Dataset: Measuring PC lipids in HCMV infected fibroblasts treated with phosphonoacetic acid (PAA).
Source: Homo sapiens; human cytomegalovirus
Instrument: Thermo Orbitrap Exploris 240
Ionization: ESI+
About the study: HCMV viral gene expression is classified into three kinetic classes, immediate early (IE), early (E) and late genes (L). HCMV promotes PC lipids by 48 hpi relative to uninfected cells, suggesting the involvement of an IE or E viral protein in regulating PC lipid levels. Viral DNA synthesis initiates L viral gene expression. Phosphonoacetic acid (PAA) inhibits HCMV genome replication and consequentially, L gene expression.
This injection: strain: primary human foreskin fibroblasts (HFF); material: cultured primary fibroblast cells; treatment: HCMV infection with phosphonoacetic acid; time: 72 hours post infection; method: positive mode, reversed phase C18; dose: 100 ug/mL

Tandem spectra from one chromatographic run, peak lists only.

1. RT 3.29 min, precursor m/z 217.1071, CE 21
1. 91.0651=5
2. 115.0310=5
3. 155.0703=14
4. 173.0810=15
5. 203.0036=11
6. 203.1426=5
7. 217.1063=100

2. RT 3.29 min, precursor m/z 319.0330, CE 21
1. 75.9495=23
2. 258.9330=24
3. 275.0084=35
4. 305.0175=100
5. 319.0335=52

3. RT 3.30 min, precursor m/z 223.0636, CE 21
1. 79.0257=2
2. 122.8930=2
3. 129.9604=2
4. 132.0264=2
5. 143.0667=2
6. 149.0235=3
7. 207.0318=11
8. 209.0110=3
9. 223.0635=100

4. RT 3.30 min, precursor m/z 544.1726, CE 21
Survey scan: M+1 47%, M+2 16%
1. 60.9896=100
2. 80.9478=98
3. 315.9940=73
4. 337.2543=74
5. 404.7953=83
6. 409.7570=75
7. 437.2941=87
8. 465.1732=70

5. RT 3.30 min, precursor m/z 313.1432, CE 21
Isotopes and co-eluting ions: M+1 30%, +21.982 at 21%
1. 91.0540=57
2. 116.0809=42
3. 149.0236=47
4. 202.0898=82
5. 223.9886=42
6. 281.0521=58
7. 299.0616=100

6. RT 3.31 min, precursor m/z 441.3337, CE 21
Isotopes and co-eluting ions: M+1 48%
1. 72.8781=7
2. 88.9538=8
3. 123.0255=8
4. 154.8948=7
5. 203.0850=47
6. 441.3339=100

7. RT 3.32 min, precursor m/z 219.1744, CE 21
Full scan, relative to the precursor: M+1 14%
1. 88.0620=4
2. 93.9834=4
3. 103.0249=5
4. 219.1744=100

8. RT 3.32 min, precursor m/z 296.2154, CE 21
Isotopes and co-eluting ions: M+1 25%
1. 72.8993=6
2. 85.1190=6
3. 90.9764=7
4. 125.1073=17
5. 167.0893=6
6. 203.0850=42
7. 207.1859=41
8. 281.0504=8
9. 296.2153=100

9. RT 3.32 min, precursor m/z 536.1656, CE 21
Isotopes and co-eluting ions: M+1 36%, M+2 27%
1. 60.9637=44
2. 134.0793=52
3. 136.1566=49
4. 154.8322=50
5. 228.0921=58
6. 281.0511=82
7. 299.0614=100
8. 311.3882=46
9. 455.3355=50
10. 536.1659=91

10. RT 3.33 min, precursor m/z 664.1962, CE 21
1. 140.8695=91
2. 159.9328=77
3. 221.0579=77
4. 315.3372=88
5. 424.9571=96
6. 447.7484=72
7. 551.3254=100
8. 608.3942=87
9. 610.9211=85
10. 613.8671=69

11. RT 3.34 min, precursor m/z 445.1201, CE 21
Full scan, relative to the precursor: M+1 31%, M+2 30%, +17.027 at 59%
1. 167.1761=20
2. 178.7878=22
3. 207.2132=20
4. 224.0745=23
5. 274.7563=23
6. 359.0276=100
7. 429.0880=48
8. 445.1204=37

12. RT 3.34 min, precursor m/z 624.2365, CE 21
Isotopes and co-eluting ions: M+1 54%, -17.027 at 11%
1. 76.0288=23
2. 149.0450=26
3. 221.0842=45
4. 239.0956=38
5. 295.1041=38
6. 299.0632=29
7. 441.3721=26
8. 472.2776=23
9. 607.2137=30
10. 624.2366=100

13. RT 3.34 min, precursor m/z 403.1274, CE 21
1. 68.9814=12
2. 149.8618=11
3. 168.9191=10
4. 202.0779=82
5. 203.0850=22
6. 222.7723=11
7. 262.9707=16
8. 276.9865=100
9. 342.2164=10
10. 364.3487=10
11. 403.1284=48

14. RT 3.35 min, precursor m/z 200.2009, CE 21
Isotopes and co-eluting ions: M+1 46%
1. 74.0965=4
2. 75.0997=2
3. 85.0776=1
4. 140.1434=13
5. 200.2010=100

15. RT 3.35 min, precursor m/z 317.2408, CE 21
1. 59.9052=81
2. 107.9850=86
3. 109.8981=82
4. 154.1674=100
5. 211.8630=88
6. 212.2704=92
7. 220.8531=91

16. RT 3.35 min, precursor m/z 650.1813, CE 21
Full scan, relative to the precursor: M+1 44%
1. 104.9501=36
2. 144.9969=33
3. 194.8476=36
4. 197.9988=37
5. 272.0678=34
6. 341.6812=35
7. 405.6939=38
8. 433.7300=39
9. 452.9832=100
10. 470.2748=37
11. 527.0546=73

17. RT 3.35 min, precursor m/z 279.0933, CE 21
1. 57.0700=20
2. 61.9733=5
3. 128.1203=6
4. 149.0233=100
5. 167.0340=18
6. 203.0859=9
7. 279.0929=47

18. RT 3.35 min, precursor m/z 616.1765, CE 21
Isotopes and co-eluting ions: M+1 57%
1. 74.9681=5
2. 116.1432=6
3. 129.0416=5
4. 294.9937=5
5. 507.9182=5
6. 613.1820=6
7. 616.1771=100

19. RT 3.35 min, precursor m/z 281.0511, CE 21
1. 78.0708=27
2. 100.9957=23
3. 203.0849=26
4. 278.3245=22
5. 281.0517=100

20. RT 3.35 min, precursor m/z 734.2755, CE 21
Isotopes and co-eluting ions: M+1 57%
1. 88.1120=100
2. 112.1102=42
3. 199.1761=38
4. 249.2901=40
5. 300.9777=41
6. 338.0248=46
7. 347.0709=36
8. 348.1564=37
9. 370.7907=38
10. 371.2166=44
11. 393.9677=37
12. 424.9138=49
13. 447.2689=38
14. 526.7285=42
15. 598.6486=50

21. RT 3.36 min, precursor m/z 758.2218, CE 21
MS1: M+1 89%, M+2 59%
1. 149.0449=8
2. 212.8163=2
3. 221.0841=7
4. 225.0427=5
5. 239.0948=6
6. 281.0515=14
7. 299.0613=29
8. 341.0178=6
9. 355.0707=13
10. 359.0282=17
11. 400.4528=3
12. 415.0360=15
13. 429.0891=16
14. 503.1067=15
15. 506.4268=3
16. 718.7952=2
17. 758.2209=100

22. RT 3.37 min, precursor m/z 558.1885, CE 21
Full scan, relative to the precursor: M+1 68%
1. 61.9717=14
2. 79.8938=13
3. 147.9844=13
4. 178.8124=12
5. 183.9704=13
6. 202.0780=100
7. 203.0858=16

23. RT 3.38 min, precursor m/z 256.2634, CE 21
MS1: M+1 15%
1. 88.0758=1
2. 194.0094=2
3. 203.0851=1
4. 256.2633=100

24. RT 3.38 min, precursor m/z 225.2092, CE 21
1. 75.0468=13
2. 100.1120=35
3. 102.1276=100
4. 133.1579=13

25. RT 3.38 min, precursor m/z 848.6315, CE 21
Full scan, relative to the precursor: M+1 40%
1. 387.2777=38
2. 436.8594=32
3. 437.2622=33
4. 619.6361=36
5. 848.6279=100

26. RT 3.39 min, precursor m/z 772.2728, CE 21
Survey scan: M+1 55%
1. 95.0417=65
2. 106.8956=66
3. 340.9720=71
4. 479.0996=74
5. 720.5555=75
6. 772.2755=100

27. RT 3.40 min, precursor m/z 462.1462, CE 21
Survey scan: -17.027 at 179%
1. 114.0273=84
2. 125.1096=77
3. 153.0842=91
4. 260.2465=100
5. 284.1195=88
6. 319.0336=81

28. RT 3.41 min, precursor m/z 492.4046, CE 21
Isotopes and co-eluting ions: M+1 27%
1. 102.1276=100
2. 159.0368=8
3. 184.0734=30
4. 318.2832=9
5. 322.3818=8

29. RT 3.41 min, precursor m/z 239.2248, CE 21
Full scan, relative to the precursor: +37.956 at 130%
1. 102.1277=100
2. 177.2270=10
3. 203.0860=48

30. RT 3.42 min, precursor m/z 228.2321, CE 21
1. 192.0274=6
2. 220.8938=5
3. 223.8342=5
4. 228.2321=100

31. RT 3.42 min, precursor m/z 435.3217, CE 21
1. 70.9206=63
2. 80.9479=68
3. 98.9845=67
4. 153.8774=61
5. 202.0898=100
6. 326.9309=67
7. 394.3867=64

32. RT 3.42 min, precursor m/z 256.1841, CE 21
1. 88.0756=4
2. 194.0094=11
3. 256.1842=100

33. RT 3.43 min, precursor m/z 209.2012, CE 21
1. 46.9313=2
2. 149.0231=5
3. 166.1002=2
4. 209.2010=100

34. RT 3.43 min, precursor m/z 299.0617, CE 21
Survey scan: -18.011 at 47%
1. 189.0954=27
2. 281.0513=45
3. 283.0491=28
4. 299.0619=100

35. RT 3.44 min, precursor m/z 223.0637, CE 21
1. 80.0251=2
2. 149.0235=9
3. 155.1066=3
4. 196.0979=3
5. 207.0321=8
6. 220.0669=2
7. 223.0636=100

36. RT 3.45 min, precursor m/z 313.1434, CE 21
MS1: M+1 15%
1. 57.9973=21
2. 82.9080=23
3. 91.0542=33
4. 121.0700=21
5. 132.8542=27
6. 183.0638=22
7. 281.0519=64
8. 299.0619=100

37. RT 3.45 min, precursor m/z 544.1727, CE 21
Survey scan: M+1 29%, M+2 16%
1. 68.0529=87
2. 112.8473=79
3. 120.8482=76
4. 227.2033=77
5. 250.9861=67
6. 277.1159=72
7. 282.2589=76
8. 300.1207=74
9. 333.7164=73
10. 360.0998=100
11. 379.0003=74
12. 430.4550=77

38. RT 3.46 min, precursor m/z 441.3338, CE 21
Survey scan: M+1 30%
1. 52.0779=5
2. 64.9030=5
3. 92.9826=5
4. 109.1013=5
5. 203.0856=46
6. 441.3340=100

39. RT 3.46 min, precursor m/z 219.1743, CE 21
1. 78.9500=4
2. 105.9191=4
3. 168.1082=5
4. 203.0858=29
5. 219.1743=100

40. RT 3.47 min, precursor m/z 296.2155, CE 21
1. 54.0321=7
2. 57.0243=6
3. 125.1073=22
4. 197.8079=7
5. 203.0852=52
6. 207.1854=44
7. 249.1459=7
8. 281.0504=17
9. 296.2155=100

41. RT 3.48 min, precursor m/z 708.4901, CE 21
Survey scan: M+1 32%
1. 105.8908=15
2. 106.9239=15
3. 110.9603=15
4. 237.9285=14
5. 355.8737=17
6. 708.4890=100

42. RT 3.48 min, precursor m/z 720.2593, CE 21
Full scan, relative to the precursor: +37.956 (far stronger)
1. 80.9478=19
2. 126.8457=15
3. 147.9216=16
4. 203.0853=100
5. 230.2519=18
6. 378.1857=16
7. 476.5816=15
8. 517.5910=14

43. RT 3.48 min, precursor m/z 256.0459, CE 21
1. 88.0756=21
2. 194.0093=64
3. 203.0854=55
4. 256.0457=100

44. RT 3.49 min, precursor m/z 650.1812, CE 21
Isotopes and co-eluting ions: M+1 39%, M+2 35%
1. 74.8999=41
2. 81.0796=41
3. 202.0898=72
4. 372.7300=49
5. 452.9817=100
6. 527.0536=64
7. 587.2437=45

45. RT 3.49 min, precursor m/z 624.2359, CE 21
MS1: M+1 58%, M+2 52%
1. 101.8959=29
2. 190.8696=33
3. 239.0952=51
4. 240.9470=30
5. 295.1032=40
6. 624.2359=100

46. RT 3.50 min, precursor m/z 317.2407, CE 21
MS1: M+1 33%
1. 102.1278=37
2. 123.1526=15
3. 164.0408=16
4. 178.9860=18
5. 203.0850=100
6. 264.9017=20
7. 315.2227=17

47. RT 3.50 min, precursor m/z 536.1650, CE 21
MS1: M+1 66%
1. 89.9846=25
2. 214.2199=24
3. 299.0620=64
4. 319.2588=29
5. 536.1646=100

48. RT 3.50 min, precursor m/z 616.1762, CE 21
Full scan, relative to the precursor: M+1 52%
1. 67.9218=7
2. 68.9764=5
3. 232.0961=6
4. 356.6870=6
5. 390.0602=7
6. 462.1508=7
7. 476.7129=6
8. 616.1760=100

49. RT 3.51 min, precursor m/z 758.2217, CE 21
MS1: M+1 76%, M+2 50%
1. 96.9061=2
2. 149.0449=10
3. 167.0554=3
4. 203.0851=17
5. 221.0844=5
6. 225.0426=6
7. 239.0950=8
8. 261.7502=2
9. 281.0510=13
10. 299.0615=31
11. 341.0181=9
12. 344.9757=5
13. 354.6661=2
14. 355.0703=12
15. 359.0281=12
16. 415.0365=16
17. 429.0888=13
18. 503.1064=10
19. 758.2213=100

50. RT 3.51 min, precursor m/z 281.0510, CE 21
1. 116.0207=18
2. 126.8730=16
3. 242.2934=20
4. 244.7935=16
5. 281.0514=100

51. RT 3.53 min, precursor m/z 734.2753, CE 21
1. 96.3379=18
2. 158.2272=18
3. 203.0852=100
4. 218.2979=17
5. 262.4006=20
6. 274.2789=18
7. 335.3459=17
